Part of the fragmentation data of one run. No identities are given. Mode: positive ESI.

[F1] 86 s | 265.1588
77.0376 1
81.0748 1
91.0559 2
93.0337 2
103.0082 2
105.0777 1
115.0544 3
116.0597 4
116.0679 1
117.0494 2
121.0261 3
129.0673 5
131.0858 17
133.0629 5
145.0096 6
149.0227 57
159.0800 34
181.0661 2
182.1300 4
191.0727 3
204.9371 2
205.0564 2
205.0782 2
205.0968 4
247.1445 5
248.1137 2
248.1948 1
265.1565 100

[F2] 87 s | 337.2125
59.0623 100
279.0962 3
337.2095 64

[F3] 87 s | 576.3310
88.1110 15
149.0211 10
150.0245 9
151.0274 10
205.0822 12
206.0885 10
207.0906 4
279.1545 12
279.1755 5
280.1653 21
280.2667 9
281.1642 18
283.1739 10
297.1967 5
298.2711 12
455.1826 37
459.2733 4
479.1831 5
479.2142 7
479.3878 17
479.4117 10
496.4159 43
515.1463 4
516.2330 19
516.2569 8
516.2737 3
517.3654 13
518.3071 5
518.3340 13
518.3618 3
533.2189 7
535.3339 4
540.2413 7
559.2770 11
559.3271 8
576.3289 100

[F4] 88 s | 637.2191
59.0622 7
266.9840 2
301.1438 1
339.2922 1
341.0976 1
342.1189 1
348.9902 1
349.1497 1
349.1685 1
359.2340 1
409.1828 1
409.1920 1
437.1924 1
517.3515 20
523.9708 1
533.1342 1
535.1459 3
535.3493 1
575.1240 1
577.1506 2
577.1949 1
577.2668 1
577.3421 3
577.3629 5
577.3975 2
593.3563 1
595.3933 1
596.3683 1
620.4400 2
635.1928 1
637.2223 100

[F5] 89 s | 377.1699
131.0908 2
133.0673 1
159.1159 6
217.0536 2
256.9640 17
261.0452 3
274.9689 1
316.9886 1
317.0199 3
317.1786 10
342.2760 1
359.2960 1
360.1781 2
360.2706 1
377.1684 100

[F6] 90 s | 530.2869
59.0624 1
103.0398 3
119.0867 3
189.1599 2
203.1751 2
244.0623 2
252.2297 3
269.2242 6
302.1382 1
388.2878 1
389.2685 56
410.1651 2
471.2431 4
485.2876 7
513.2986 2
530.2917 100

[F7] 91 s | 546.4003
85.1043 1
86.1009 1
89.0588 1
104.1058 1
121.0634 1
133.0843 2
147.0811 1
165.0867 1
177.1120 2
184.0727 13
209.1232 1
221.1284 1
247.2044 2
279.1656 1
291.2296 4
315.1815 1
335.2633 1
359.2121 1
403.2260 5
415.1995 1
425.1521 1
426.1517 2
441.2289 1
441.2472 1
459.2469 2
486.0891 1
528.3337 1
528.3442 1
529.2550 1
529.3733 23
544.6435 1
546.3937 100

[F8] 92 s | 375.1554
57.0418 1
59.0614 2
88.1102 2
89.0564 2
109.1009 1
115.0518 1
129.0695 1
129.0804 1
133.0818 4
141.0621 1
141.0711 5
142.0774 24
157.1012 38
173.0569 38
203.1452 4
225.0862 18
256.9581 1
274.1729 2
282.6864 2
293.1874 1
294.2070 7
315.1082 1
326.2348 2
340.2893 2
357.2791 2
375.1535 100

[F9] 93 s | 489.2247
58.8879 1
59.0624 9
105.0698 24
119.0481 4
119.0843 5
120.0849 1
129.0491 1
135.0835 7
136.0850 1
249.1266 4
273.1778 3
282.1487 1
301.1400 4
341.1342 8
369.1588 12
369.1953 3
415.2104 4
416.2228 22
429.1443 8
429.1635 3
430.2461 3
454.2984 3
471.3470 6
472.2658 10
472.2873 1
487.6557 3
489.2257 100

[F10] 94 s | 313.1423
59.0604 4
65.0405 2
91.0540 100
110.0575 5
119.0863 4
121.0267 3
128.0673 3
145.1034 2
149.0229 99
169.1578 2
170.0805 3
189.0921 2
201.0934 5
205.0847 34
229.1546 5
239.0647 3
239.1919 2
243.1229 3
243.1418 4
253.0955 3
253.1883 5
253.2015 3
295.2270 7
295.2415 2
295.2646 5
296.1492 2
296.1958 6
296.2315 7
296.2646 4
313.1454 65

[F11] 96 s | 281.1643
121.0266 4
122.0309 3
123.0371 3
149.0215 54
150.0247 81
151.0271 100
205.0850 2
206.0892 7
207.0900 17
281.1649 17

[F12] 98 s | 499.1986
59.0630 1
104.1084 2
106.1109 1
184.0729 6
185.0771 3
186.0777 4
187.0077 1
187.0777 1
250.9841 5
310.3155 1
373.9755 1
393.1804 2
437.1955 1
438.2216 1
440.2642 1
457.1537 20
479.3207 1
481.3170 1
481.3471 2
482.3228 1
496.3346 1
497.5958 1
499.1946 100

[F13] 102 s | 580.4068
184.0725 24
301.1395 10
302.1440 8
504.3387 4
520.2532 3
522.3553 100
531.2772 3
539.1417 2
580.4070 18

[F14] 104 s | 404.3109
88.1111 3
89.0617 9
95.0878 4
105.0643 3
105.0735 4
120.0783 4
121.0660 10
121.0987 7
133.0855 18
166.0856 17
171.1075 2
221.1421 9
253.2158 4
267.1179 6
281.1042 2
281.1728 5
295.2247 2
296.1822 49
304.6931 45
331.1275 16
337.2746 3
344.2029 71
345.2694 7
355.2864 5
363.1953 9
369.2292 7
369.2726 3
369.3033 7
371.2389 9
387.1848 39
387.2819 4
387.3055 2
404.3127 100

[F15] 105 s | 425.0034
89.0614 14
133.0861 21
134.0892 5
147.1095 2
151.0949 3
155.0132 2
177.1135 5
178.1197 5
195.1260 4
239.1482 100
240.1511 37
407.3343 23
408.2597 6
408.3407 41

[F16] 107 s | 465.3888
59.0628 15
102.1261 4
119.0885 2
131.0888 2
149.0550 3
184.0751 1
197.0760 5
220.1210 10
220.1355 2
223.1493 3
235.1450 41
237.1642 7
292.2940 1
299.1030 5
301.1392 14
313.1349 2
315.1517 5
331.1409 9
331.1548 19
337.1969 3
383.1834 2
405.2297 2
406.2333 2
430.2197 10
448.3434 4
465.3834 100

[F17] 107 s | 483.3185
339.2888 5
340.2909 17
341.2676 8
341.2909 11
342.2728 100
363.1714 4
441.1908 3
465.2973 5
481.7834 3

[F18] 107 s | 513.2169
133.0833 2
250.9858 9
327.2014 6
328.2030 5
393.1754 2
457.1493 100
496.3866 7
513.2112 55

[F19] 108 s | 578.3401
88.1123 8
192.9535 2
300.2901 4
435.1619 2
444.2173 2
457.1991 100
475.2125 5
518.2545 95
533.2918 3
578.3381 49

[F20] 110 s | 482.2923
235.1481 4
310.3011 2
331.1450 3
339.2891 19
340.2921 18
341.2919 100
421.2631 2
464.3033 17
465.2225 4

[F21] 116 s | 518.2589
104.1075 5
119.0846 2
192.9559 4
313.2699 3
321.2164 2
415.2280 2
457.1986 87
459.2486 41
475.2126 8
475.2320 4
518.2614 100

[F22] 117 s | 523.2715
59.0622 21
104.1070 20
105.1101 4
124.9990 4
184.0721 100
185.0755 24
340.2929 4
505.3478 50
521.6928 4
523.2701 83

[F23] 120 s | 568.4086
104.1077 2
184.0729 10
492.3427 6
510.3556 100
568.4084 17

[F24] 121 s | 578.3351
88.1131 12
119.0875 3
120.0900 3
133.0667 1
229.0013 1
237.1641 1
264.1356 1
279.0956 1
279.1641 1
282.2783 12
300.2906 12
309.1339 1
393.0825 1
398.1952 1
399.2103 1
413.1927 1
435.1662 3
437.3295 2
449.1483 1
457.1985 15
491.2305 1
496.7495 1
517.1772 1
518.2577 16
519.2545 1
519.2939 1
529.3296 1
532.2780 2
533.2797 8
533.3040 2
548.3082 2
578.3345 100

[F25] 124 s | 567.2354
59.0629 11
184.0683 1
421.2094 1
482.2517 2
509.3780 1
526.2303 1
526.2528 4
532.3331 1
549.3103 1
567.2415 100

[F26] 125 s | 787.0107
104.1078 2
473.2632 20
510.3521 13
511.3625 4
532.3349 100
533.3475 5
787.0183 32

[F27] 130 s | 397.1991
69.0352 2
93.0724 1
105.0688 1
107.0851 1
111.0465 2
115.0504 2
119.0844 63
129.0500 2
133.0640 3
134.1019 3
135.0789 5
157.1042 2
171.1136 2
176.1447 1
197.1289 5
199.1120 4
203.1814 5
245.1167 2
263.1288 17
270.2295 7
287.1437 3
287.2376 2
288.2293 2
288.2471 6
295.1848 2
296.1920 3
296.2059 5
306.2439 3
362.2776 4
379.2866 1
380.2882 17
380.3336 5
397.1993 100

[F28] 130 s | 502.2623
88.1122 2
161.9621 1
179.9739 1
339.2920 1
361.2712 2
385.1827 1
441.2046 37
443.2467 3
459.2203 2
459.2375 3
485.3540 3
502.2621 100

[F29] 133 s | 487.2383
151.0514 3
176.9902 7
217.0976 9
235.1086 23
281.0695 17
364.2871 2
425.2503 2
426.2460 10
443.2509 14
444.2564 100

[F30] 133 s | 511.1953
104.1067 4
105.1104 1
125.0001 1
184.0727 22
185.0758 5
327.2900 1
328.2967 2
455.1365 24
492.3488 1
493.3476 10
494.2412 1
511.1977 100

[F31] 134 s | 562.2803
441.2054 79
459.2198 3
501.1689 3
502.2592 100
503.2552 10

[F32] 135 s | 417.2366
59.0690 1
119.0829 2
120.0883 1
279.2219 3
279.2309 1
295.1926 4
296.1985 4
297.2005 12
316.1741 1
339.2663 3
339.2866 1
344.1472 2
356.2237 1
357.2460 5
357.2700 2
375.2282 2
399.2890 2
399.3191 1
399.3431 2
417.2374 100

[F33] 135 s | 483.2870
89.0602 2
133.0833 2
136.9308 3
192.9557 5
195.1253 1
225.0668 2
240.2327 3
283.1716 4
284.1785 2
292.2995 7
310.3123 10
332.1453 3
341.3122 2
342.3093 13
346.9756 1
364.9756 1
401.2577 3
401.2783 5
403.1797 3
428.2167 1
441.2102 29
441.2488 2
446.2282 3
446.2367 2
446.2850 2
446.3073 6
459.2177 34
464.3125 13
466.3642 2
466.3868 8
466.4266 1
481.7596 3
481.7782 3
483.2896 100

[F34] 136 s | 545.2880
59.0626 31
87.1003 3
104.1079 6
146.9813 6
176.9858 8
217.1029 9
235.1092 5
281.0658 4
426.2535 5
442.2381 5
444.2532 27
485.2339 5
485.2661 31
485.3257 13
486.2681 100
486.3227 5
487.2332 17
487.2540 16
487.2979 28
487.3302 4
528.3300 24
543.6064 6

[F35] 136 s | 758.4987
228.2668 2
441.2058 44
459.2161 3
502.2583 83
758.4961 100

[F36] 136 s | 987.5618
463.2002 1
464.3202 2
486.2971 2
502.2772 1
508.2778 1
523.3807 1
524.2407 3
524.2626 3
524.3714 15
586.1909 2
586.2156 2
647.2536 1
649.3818 2
731.3983 2
865.4294 7
865.4585 5
865.4861 1
926.4923 12
927.3415 1
927.5070 1
927.5392 1
927.6191 32
927.6931 2
945.6337 2
957.0081 1
957.0408 1
969.0925 1
969.5539 2
984.3522 1
987.5499 100

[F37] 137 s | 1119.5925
589.3242 100
803.4885 3
863.4843 6
1022.4119 2
1028.9194 4
1059.7076 8
1119.5859 13

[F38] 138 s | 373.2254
59.0636 7
109.1021 2
111.0850 2
123.1187 3
220.1185 7
246.2319 23
263.2473 3
264.2392 13
264.2478 11
271.9408 5
283.2584 11
284.2475 2
284.2687 17
295.1922 100
296.1897 5
313.2188 8
313.3280 30
314.9244 4
324.2561 9
337.2930 5
338.2029 4
338.2668 3
338.2812 22
338.3044 9
338.3195 3
355.2014 25
355.2189 17
355.2455 12
355.2907 6
355.3318 4
356.1313 4
356.1852 5
356.2171 5
356.2769 4
356.2981 17
373.2258 13

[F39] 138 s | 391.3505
59.0628 14
71.0858 3
113.1334 3
121.0278 3
149.0228 100
167.0337 15
261.1440 3
279.1589 6
391.3525 32

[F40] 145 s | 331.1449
59.0601 2
91.0552 4
92.0589 4
98.9846 4
119.0857 3
149.0222 7
150.0253 4
205.1037 10
206.0874 3
219.1141 3
220.1239 73
221.0936 2
223.1451 5
225.0628 4
234.1441 3
235.1477 77
236.1196 7
237.1657 4
251.1459 8
253.0030 2
255.0024 2
281.1105 4
313.1376 5
314.1469 11
314.2379 2
314.2798 5
331.1461 100

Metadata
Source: Mus musculus
Material: sciatic nerve
Strain: C57BL/6
Time: 24 weeks of age
Treatment: control diet
Title: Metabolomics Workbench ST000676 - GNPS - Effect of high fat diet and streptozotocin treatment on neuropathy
